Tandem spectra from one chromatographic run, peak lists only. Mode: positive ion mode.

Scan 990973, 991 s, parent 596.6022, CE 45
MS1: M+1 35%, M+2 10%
{"peaks": {"282.2764": 999, "310.3082": 923, "311.3092": 759, "114.0911": 134, "281.2932": 103, "219.1077": 91, "309.3224": 86, "299.3052": 85, "312.3159": 73, "296.2897": 72, "109.0995": 68, "283.2780": 66, "339.3347": 63, "113.1041": 63}}

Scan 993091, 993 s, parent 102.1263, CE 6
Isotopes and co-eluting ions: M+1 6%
{"peaks": {"102.1262": 999}}

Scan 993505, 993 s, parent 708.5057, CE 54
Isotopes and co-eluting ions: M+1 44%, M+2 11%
{"peaks": {"495.2619": 999, "439.1992": 843, "327.0719": 267, "383.1363": 198, "124.9931": 131, "107.0109": 112, "307.1040": 98, "175.0353": 94, "551.3222": 86, "114.0915": 81, "222.1148": 68, "184.0650": 54, "181.1191": 52, "264.0423": 47}}

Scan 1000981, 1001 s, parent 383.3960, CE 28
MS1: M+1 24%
{"peaks": {"138.0534": 999, "200.0369": 893, "107.0707": 454, "108.0395": 406, "212.2357": 399, "243.0952": 355, "121.0617": 297, "295.1790": 224, "123.1164": 219, "112.1072": 202, "214.1579": 162, "367.1586": 156, "177.1266": 145, "111.1164": 101}}

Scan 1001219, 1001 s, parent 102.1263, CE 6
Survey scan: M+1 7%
{"peaks": {"102.1260": 999, "102.0900": 13, "102.1703": 13}}

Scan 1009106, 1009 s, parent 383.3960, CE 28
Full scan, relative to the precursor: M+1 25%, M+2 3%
{"peaks": {"138.0535": 999, "107.0720": 331, "128.1049": 326, "266.1176": 200, "366.1850": 186, "252.0887": 182, "233.1855": 165, "271.1349": 160, "296.2583": 159, "170.0256": 124, "190.0809": 117, "157.1407": 115, "202.1076": 103, "200.0363": 96}}

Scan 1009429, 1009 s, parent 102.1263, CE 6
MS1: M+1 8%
{"peaks": {"102.1267": 999}}

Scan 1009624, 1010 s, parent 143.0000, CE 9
{"peaks": {"102.0273": 999, "126.0418": 715, "127.0236": 576, "124.9628": 362, "125.9809": 234}}

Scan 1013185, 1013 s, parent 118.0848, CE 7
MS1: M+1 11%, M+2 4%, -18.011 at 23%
{"peaks": {"118.0845": 999, "118.1217": 92, "117.0678": 20}}

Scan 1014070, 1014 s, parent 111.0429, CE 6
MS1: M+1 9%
{"peaks": {"111.0426": 999, "111.0783": 90, "110.0967": 40, "110.0343": 24}}

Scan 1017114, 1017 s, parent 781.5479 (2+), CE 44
{"peaks": {"104.1051": 999, "112.8931": 748, "146.9760": 467, "236.9771": 454, "299.7864": 395, "340.2504": 364, "116.8878": 319, "596.5317": 268, "795.5060": 252, "115.0488": 248, "411.1303": 233, "487.2729": 226, "678.4669": 218, "110.0947": 213}}

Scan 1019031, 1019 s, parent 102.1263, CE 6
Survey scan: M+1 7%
{"peaks": {"102.1261": 999, "102.0893": 18}}

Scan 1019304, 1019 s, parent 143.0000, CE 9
{"peaks": {"102.8914": 999, "100.9551": 765, "100.9316": 456}}

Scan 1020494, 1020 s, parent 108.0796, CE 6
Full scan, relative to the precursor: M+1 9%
{"peaks": {"108.0796": 999, "107.0834": 40, "108.0398": 21, "107.0464": 18}}

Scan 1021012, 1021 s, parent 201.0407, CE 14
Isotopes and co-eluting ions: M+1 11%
{"peaks": {"142.9999": 999, "114.9822": 313, "143.9936": 187, "158.9779": 141, "108.0420": 107, "183.0413": 99, "154.9680": 86, "141.9320": 83, "112.9875": 78, "113.0937": 77, "171.0896": 75, "145.0940": 74, "111.9597": 74, "140.9622": 70}}

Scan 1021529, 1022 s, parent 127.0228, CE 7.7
{"peaks": {"127.0221": 999, "112.0966": 736, "111.0907": 344, "118.0310": 136, "109.0738": 117, "100.9281": 78}}

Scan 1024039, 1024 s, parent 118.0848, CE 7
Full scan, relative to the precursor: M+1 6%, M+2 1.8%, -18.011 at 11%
{"peaks": {"118.0848": 999, "118.1213": 7}}

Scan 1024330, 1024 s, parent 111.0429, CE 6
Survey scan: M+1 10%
{"peaks": {"111.0428": 999, "111.0779": 43, "110.0705": 26}}

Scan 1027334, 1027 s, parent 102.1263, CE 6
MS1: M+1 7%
{"peaks": {"102.1260": 999, "102.0926": 26, "101.0891": 16, "102.1551": 11}}

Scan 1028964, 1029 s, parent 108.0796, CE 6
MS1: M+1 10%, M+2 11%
{"peaks": {"108.0792": 999, "108.0561": 106, "107.0476": 78, "107.0825": 60, "108.0432": 24}}

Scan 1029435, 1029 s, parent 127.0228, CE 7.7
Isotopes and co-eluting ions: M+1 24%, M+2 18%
{"peaks": {"112.0983": 999, "110.0091": 930, "124.9666": 832, "109.0613": 698, "111.0393": 559, "109.0047": 465, "110.0361": 444}}

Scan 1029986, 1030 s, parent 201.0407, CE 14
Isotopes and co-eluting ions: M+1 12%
{"peaks": {"114.9827": 999, "142.9997": 904, "143.9950": 681, "108.0435": 225, "115.9836": 170, "127.9471": 128, "114.9414": 123, "111.9596": 123, "112.9669": 112, "102.0896": 109, "132.0502": 107, "145.0310": 107, "169.0561": 102, "173.0984": 95}}

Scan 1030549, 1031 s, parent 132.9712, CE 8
{"peaks": {"132.9678": 999, "113.9621": 958, "102.0895": 707, "118.0535": 558, "117.0565": 551, "114.0876": 495}}

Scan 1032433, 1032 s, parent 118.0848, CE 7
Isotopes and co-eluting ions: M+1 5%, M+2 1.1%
{"peaks": {"118.0846": 999, "118.0612": 12}}

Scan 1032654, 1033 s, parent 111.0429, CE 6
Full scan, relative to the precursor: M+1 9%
{"peaks": {"111.0428": 999, "110.0596": 62, "111.0934": 34, "111.0801": 21}}

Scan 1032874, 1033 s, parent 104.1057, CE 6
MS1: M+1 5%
{"peaks": {"104.1057": 999, "103.1271": 15}}

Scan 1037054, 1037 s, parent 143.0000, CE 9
{"peaks": {"142.9996": 999, "102.8901": 920, "102.9534": 800, "101.9558": 623, "127.0228": 574, "100.9499": 510, "110.9525": 499, "100.9316": 374}}

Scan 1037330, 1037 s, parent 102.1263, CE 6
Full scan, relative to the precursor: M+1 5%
{"peaks": {"102.1263": 999, "100.0235": 31}}

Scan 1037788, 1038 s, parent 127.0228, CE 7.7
{"peaks": {"112.0974": 999, "100.0744": 655, "100.9281": 522, "110.9731": 367, "111.1274": 203}}

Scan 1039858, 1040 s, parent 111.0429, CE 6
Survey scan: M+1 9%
{"peaks": {"111.0427": 999, "111.0781": 37, "110.1275": 10, "110.0691": 5}}

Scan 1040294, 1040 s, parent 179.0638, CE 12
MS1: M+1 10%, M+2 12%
{"peaks": {"121.0221": 999, "103.0127": 73, "162.0491": 64, "161.0538": 61, "179.0642": 57, "122.0257": 46, "119.0263": 35, "104.0067": 35, "142.9988": 35, "123.0174": 32, "139.0334": 26, "120.9811": 24, "104.9917": 23, "137.9601": 22}}

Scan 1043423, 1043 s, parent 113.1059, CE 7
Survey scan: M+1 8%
{"peaks": {"113.1054": 999, "112.9984": 112, "112.0474": 94, "113.0574": 81, "112.9634": 27, "111.9808": 15, "111.9679": 14, "113.0273": 8}}

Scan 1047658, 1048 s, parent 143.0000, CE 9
{"peaks": {"107.0848": 999, "102.0089": 656, "100.9561": 518, "100.0314": 512, "142.9999": 423, "126.0512": 294, "112.9866": 169, "107.1149": 104}}

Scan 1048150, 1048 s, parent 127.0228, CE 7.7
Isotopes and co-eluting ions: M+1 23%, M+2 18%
{"peaks": {"127.0219": 999, "122.9697": 311, "111.0430": 148, "112.0979": 143}}

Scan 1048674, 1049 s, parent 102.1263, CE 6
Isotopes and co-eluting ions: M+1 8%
{"peaks": {"102.1257": 999, "102.0440": 132, "102.0112": 83, "102.0898": 28}}

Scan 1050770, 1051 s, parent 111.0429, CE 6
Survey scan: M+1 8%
{"peaks": {"111.0430": 999, "111.0793": 41, "110.0461": 7}}

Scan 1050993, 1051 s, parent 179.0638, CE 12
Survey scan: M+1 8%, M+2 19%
{"peaks": {"121.0226": 999, "103.0122": 116, "179.0630": 77, "123.0160": 76, "162.0486": 61, "119.0258": 54, "122.0221": 41, "139.0371": 36, "138.9619": 31, "161.0528": 30, "104.0121": 27, "117.0490": 22, "138.9846": 22, "120.0483": 21}}

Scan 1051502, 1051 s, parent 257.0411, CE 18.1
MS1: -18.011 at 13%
{"peaks": {"140.9580": 999, "198.9991": 955, "180.9887": 634, "138.9619": 370, "158.9683": 104, "197.0024": 97, "156.9713": 85, "120.9510": 56, "122.9473": 55, "181.9834": 44, "178.9930": 42, "182.9868": 33, "179.9885": 29, "141.9576": 21}}

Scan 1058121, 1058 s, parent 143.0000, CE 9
{"peaks": {"103.9528": 999, "101.0154": 767, "125.0328": 621, "127.0228": 509, "100.9309": 488, "102.9252": 255, "102.9358": 232, "104.9917": 216, "116.9740": 124}}

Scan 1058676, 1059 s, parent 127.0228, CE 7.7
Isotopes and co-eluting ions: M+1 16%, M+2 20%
{"peaks": {"112.0985": 999, "127.0222": 455, "113.9616": 360, "110.9698": 249, "112.0140": 244, "109.0374": 147, "113.1003": 147, "111.0414": 124, "110.0070": 81, "110.9990": 15}}

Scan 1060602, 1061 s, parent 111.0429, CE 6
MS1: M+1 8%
{"peaks": {"111.0432": 999, "111.0767": 33, "110.0691": 28}}

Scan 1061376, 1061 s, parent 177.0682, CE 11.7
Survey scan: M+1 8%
{"peaks": {"119.0266": 999, "121.0229": 548, "101.0165": 390, "120.0298": 149, "103.0133": 108, "118.9909": 88, "114.9819": 79, "102.0181": 78, "117.9897": 60, "113.9833": 52, "104.0129": 37, "100.9530": 35, "137.0370": 35, "134.0573": 33}}

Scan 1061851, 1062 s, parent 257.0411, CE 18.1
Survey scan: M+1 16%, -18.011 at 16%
{"peaks": {"140.9575": 999, "198.9990": 880, "180.9889": 610, "138.9620": 398, "122.9468": 192, "158.9688": 175, "156.9728": 100, "197.0017": 78, "178.9931": 65, "120.9510": 64, "181.9871": 41, "162.9775": 39, "141.9584": 39, "182.9838": 24}}

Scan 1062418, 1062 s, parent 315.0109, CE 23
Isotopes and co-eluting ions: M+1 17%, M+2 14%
{"peaks": {"198.9285": 999, "238.9596": 790, "109.0634": 442, "256.9701": 442, "216.9377": 289, "200.9247": 139, "258.9661": 123, "240.9559": 110, "239.9562": 108, "199.9285": 75, "145.0996": 53, "110.0654": 51, "173.1302": 46, "182.9678": 44}}

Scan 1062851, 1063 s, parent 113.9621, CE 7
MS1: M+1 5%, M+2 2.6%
{"peaks": {"113.9616": 999, "114.0913": 193, "114.1020": 181, "112.9666": 170, "113.0558": 107, "114.0544": 76}}

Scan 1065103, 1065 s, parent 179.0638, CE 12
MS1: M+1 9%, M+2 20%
{"peaks": {"121.0224": 999, "123.0170": 185, "103.0123": 67, "179.0633": 50, "118.9893": 38, "162.0488": 28, "102.0090": 24, "119.0271": 24, "100.0344": 19, "104.0056": 18, "120.9620": 14, "117.9928": 11}}

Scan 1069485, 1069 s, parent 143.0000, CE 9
{"peaks": {"143.0011": 999, "115.0158": 711, "102.0895": 664, "127.0230": 634, "100.9281": 604, "101.9558": 558, "102.9436": 489, "127.9782": 489, "128.0572": 471, "130.9572": 412}}

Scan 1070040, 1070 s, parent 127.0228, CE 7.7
{"peaks": {"109.0269": 999, "111.0405": 451, "127.0228": 159, "114.9410": 134, "109.0483": 45}}

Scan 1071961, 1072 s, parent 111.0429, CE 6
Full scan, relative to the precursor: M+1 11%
{"peaks": {"111.0431": 999, "111.0775": 68, "110.0678": 34}}

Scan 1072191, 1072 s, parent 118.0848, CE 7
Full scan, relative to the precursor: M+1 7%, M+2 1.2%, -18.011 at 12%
{"peaks": {"118.0848": 999, "101.0175": 55}}

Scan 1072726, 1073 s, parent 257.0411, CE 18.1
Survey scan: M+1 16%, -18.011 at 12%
{"peaks": {"140.9581": 999, "198.9990": 883, "180.9891": 462, "138.9620": 335, "181.9837": 122, "156.9726": 96, "122.9469": 95, "197.0013": 80, "158.9688": 62, "178.9929": 54, "182.9845": 36, "120.9512": 35, "162.9779": 32, "142.9626": 25}}

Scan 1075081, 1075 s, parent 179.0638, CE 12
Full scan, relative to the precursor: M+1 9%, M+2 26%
{"peaks": {"121.0226": 999, "162.0481": 89, "161.0507": 61, "103.0100": 52, "104.0058": 35, "119.0244": 23, "101.0151": 23, "137.0337": 23, "133.0107": 20, "139.0338": 19, "146.0267": 19, "108.0686": 17, "123.0188": 15, "138.9619": 13}}

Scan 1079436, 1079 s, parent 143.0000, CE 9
{"peaks": {"127.0241": 999, "142.9997": 716, "126.0239": 506, "113.0620": 435, "104.0056": 272, "100.8942": 250, "128.9375": 232}}

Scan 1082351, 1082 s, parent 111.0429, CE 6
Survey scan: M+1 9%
{"peaks": {"111.0431": 999, "111.0777": 83, "110.0546": 25, "111.0981": 6}}

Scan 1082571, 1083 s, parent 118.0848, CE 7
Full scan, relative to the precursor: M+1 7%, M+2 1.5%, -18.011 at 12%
{"peaks": {"118.0849": 999, "101.0163": 67}}

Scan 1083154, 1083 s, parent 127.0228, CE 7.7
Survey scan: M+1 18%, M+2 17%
{"peaks": {"127.0228": 999, "110.0325": 953, "102.0519": 858, "101.0263": 537, "124.9650": 284}}

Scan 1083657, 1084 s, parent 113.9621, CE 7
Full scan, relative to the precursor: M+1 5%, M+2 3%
{"peaks": {"113.9615": 999, "113.0584": 366, "114.0906": 360, "114.0651": 343, "113.0003": 114}}

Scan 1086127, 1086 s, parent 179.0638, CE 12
{"peaks": {"121.0230": 999, "179.0613": 64, "103.0108": 62, "123.0188": 52, "120.9891": 50, "162.0487": 45, "122.0260": 44, "104.0057": 44, "120.9511": 36, "142.0431": 31, "115.9813": 27, "119.9895": 27, "143.0374": 22, "160.0509": 19}}

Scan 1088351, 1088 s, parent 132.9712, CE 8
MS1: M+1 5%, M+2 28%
{"peaks": {"105.9475": 999, "132.9712": 988, "102.0896": 723, "113.9611": 501, "118.0723": 463, "100.9554": 240}}

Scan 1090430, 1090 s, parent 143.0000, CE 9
{"peaks": {"105.9552": 999, "107.0428": 984, "114.9640": 720, "127.0346": 529, "113.9648": 505, "100.9282": 220, "100.9607": 128}}

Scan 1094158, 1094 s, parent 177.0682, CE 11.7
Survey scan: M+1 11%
{"peaks": {"119.0271": 999, "121.0218": 791, "101.0159": 579, "114.9822": 262, "118.9893": 231, "116.9929": 160, "117.9900": 113, "142.0436": 92, "107.0448": 86, "177.0660": 83, "113.0704": 83, "160.0479": 79, "115.9778": 77, "112.9652": 74}}

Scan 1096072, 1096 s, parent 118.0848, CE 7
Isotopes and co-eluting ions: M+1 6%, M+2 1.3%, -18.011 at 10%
{"peaks": {"118.0845": 999, "101.0159": 43, "100.9286": 31, "100.9526": 7}}

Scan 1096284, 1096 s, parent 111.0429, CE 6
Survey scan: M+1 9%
{"peaks": {"111.0430": 999, "111.0766": 24}}

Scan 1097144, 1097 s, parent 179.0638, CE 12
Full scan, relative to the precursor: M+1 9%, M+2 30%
{"peaks": {"121.0227": 999, "103.0120": 83, "120.0447": 73, "127.0355": 59, "104.0109": 51, "118.9835": 47, "120.9813": 46, "123.0173": 41, "126.0122": 39, "138.9607": 39, "131.9838": 37, "140.9609": 34, "124.0122": 33, "114.0509": 31}}

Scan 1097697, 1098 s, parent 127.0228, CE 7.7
{"peaks": {"127.0219": 999, "100.0740": 307, "122.9658": 232, "100.0274": 150, "109.0478": 73}}

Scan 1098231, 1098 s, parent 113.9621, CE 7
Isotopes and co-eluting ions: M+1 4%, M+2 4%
{"peaks": {"113.9614": 999, "114.0907": 622, "113.0598": 618, "114.0617": 332, "113.0217": 270, "113.1040": 260, "114.1099": 242, "113.0363": 199}}

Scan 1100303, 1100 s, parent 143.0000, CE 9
{"peaks": {"117.0415": 999, "142.9999": 792, "124.9649": 715, "102.9499": 560, "101.9347": 509, "126.9675": 444}}

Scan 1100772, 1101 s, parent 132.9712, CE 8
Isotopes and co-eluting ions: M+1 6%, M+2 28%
{"peaks": {"113.9616": 999, "116.9247": 331, "114.9416": 75}}

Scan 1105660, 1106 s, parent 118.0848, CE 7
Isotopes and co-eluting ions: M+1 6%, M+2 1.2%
{"peaks": {"118.0848": 999, "105.0687": 13}}

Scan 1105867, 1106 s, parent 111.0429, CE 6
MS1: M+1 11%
{"peaks": {"111.0431": 999, "111.0784": 70, "110.0555": 12}}

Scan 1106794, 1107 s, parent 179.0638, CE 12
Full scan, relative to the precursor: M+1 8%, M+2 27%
{"peaks": {"121.0223": 999, "179.0647": 114, "123.0180": 113, "103.0127": 98, "162.0479": 70, "119.0813": 69, "119.0462": 64, "122.0218": 46, "143.0378": 44, "102.0121": 43, "142.0440": 40, "119.9835": 35, "105.0707": 34, "145.0469": 33}}

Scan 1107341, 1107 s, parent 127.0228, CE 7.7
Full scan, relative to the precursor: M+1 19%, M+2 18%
{"peaks": {"127.0209": 999, "109.0267": 479}}

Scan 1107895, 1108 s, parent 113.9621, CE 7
{"peaks": {"113.9623": 999, "100.9422": 111}}

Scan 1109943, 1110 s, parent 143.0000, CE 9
{"peaks": {"110.9993": 999, "124.9670": 992, "110.9516": 736, "130.0758": 736, "128.0607": 661, "103.9523": 638, "126.0512": 585}}

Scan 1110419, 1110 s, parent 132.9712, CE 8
{"peaks": {"116.9285": 999, "113.9657": 821, "116.9931": 693, "115.0157": 662, "114.0132": 565, "105.0417": 308, "114.9485": 215, "113.9890": 86}}

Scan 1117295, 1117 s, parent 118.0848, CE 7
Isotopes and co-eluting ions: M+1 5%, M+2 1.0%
{"peaks": {"118.0847": 999}}

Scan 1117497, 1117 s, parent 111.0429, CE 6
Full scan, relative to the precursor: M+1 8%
{"peaks": {"111.0430": 999, "111.0788": 57, "110.0690": 21, "110.0343": 11}}

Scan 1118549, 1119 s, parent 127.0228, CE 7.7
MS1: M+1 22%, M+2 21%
{"peaks": {"110.9735": 999, "109.0261": 987, "110.0324": 979, "101.9537": 688, "107.0408": 519}}

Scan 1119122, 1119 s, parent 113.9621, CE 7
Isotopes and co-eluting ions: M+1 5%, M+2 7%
{"peaks": {"113.9616": 999, "114.0657": 232, "114.0228": 184, "113.0014": 142, "113.0672": 60, "113.1070": 25, "112.9665": 21}}

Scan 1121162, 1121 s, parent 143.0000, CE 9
{"peaks": {"142.9961": 999, "111.9803": 442, "100.0413": 431, "107.0609": 288, "113.9838": 213, "110.0361": 181, "124.0378": 171, "103.9536": 53}}

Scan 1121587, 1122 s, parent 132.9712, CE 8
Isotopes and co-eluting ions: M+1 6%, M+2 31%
{"peaks": {"105.0668": 999, "113.9686": 721, "115.0125": 684, "104.9902": 556, "132.9706": 522, "117.0512": 408}}

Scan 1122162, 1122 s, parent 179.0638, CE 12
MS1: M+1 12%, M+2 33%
{"peaks": {"121.0227": 999, "123.0188": 137, "103.0125": 122, "143.0402": 78, "120.9820": 63, "162.0486": 58, "104.0058": 49, "120.0453": 49, "118.9879": 44, "119.0254": 42, "144.0346": 41, "123.0430": 40, "101.0211": 39, "122.0191": 37}}

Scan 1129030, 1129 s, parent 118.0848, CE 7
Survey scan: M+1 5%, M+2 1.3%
{"peaks": {"118.0847": 999, "111.9812": 18}}

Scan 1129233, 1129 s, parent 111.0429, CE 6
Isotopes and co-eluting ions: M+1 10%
{"peaks": {"111.0424": 999, "111.0794": 40}}

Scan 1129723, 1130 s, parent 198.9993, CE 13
{"peaks": {"140.9578": 999, "114.9828": 436, "122.9473": 382, "180.9885": 326, "141.9565": 278, "141.9689": 230, "181.0816": 172, "156.0841": 171, "140.0542": 143, "114.9463": 137, "142.0436": 137, "198.9982": 132, "162.9765": 125, "181.9825": 121}}

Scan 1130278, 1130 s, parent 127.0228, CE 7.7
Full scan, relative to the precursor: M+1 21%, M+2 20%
{"peaks": {"127.0221": 999, "100.0728": 989, "100.0491": 710, "110.0069": 525, "110.0214": 500, "119.1608": 126, "110.0584": 73}}

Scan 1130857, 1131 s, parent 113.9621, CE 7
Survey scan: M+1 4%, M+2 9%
{"peaks": {"113.9622": 999, "113.0593": 177, "114.0627": 99, "114.0127": 48, "112.9523": 30, "113.1040": 21}}

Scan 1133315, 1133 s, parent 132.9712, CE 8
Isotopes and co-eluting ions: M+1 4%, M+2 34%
{"peaks": {"132.9702": 999, "119.0319": 458, "116.9925": 303, "100.9526": 295, "107.0617": 228, "113.9718": 149}}

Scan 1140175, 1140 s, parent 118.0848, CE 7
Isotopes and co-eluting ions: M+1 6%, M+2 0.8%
{"peaks": {"118.0844": 999, "101.0163": 39}}

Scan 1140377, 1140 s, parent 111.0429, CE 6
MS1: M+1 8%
{"peaks": {"111.0423": 999, "100.9386": 14}}

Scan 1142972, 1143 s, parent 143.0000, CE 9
{"peaks": {"100.9296": 999, "103.9526": 778, "102.0132": 697}}

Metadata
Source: Homo sapiens
Instrument: Agilent 6550 QTOF
Material: follicular fluid
Method: RPLC positive mode
Run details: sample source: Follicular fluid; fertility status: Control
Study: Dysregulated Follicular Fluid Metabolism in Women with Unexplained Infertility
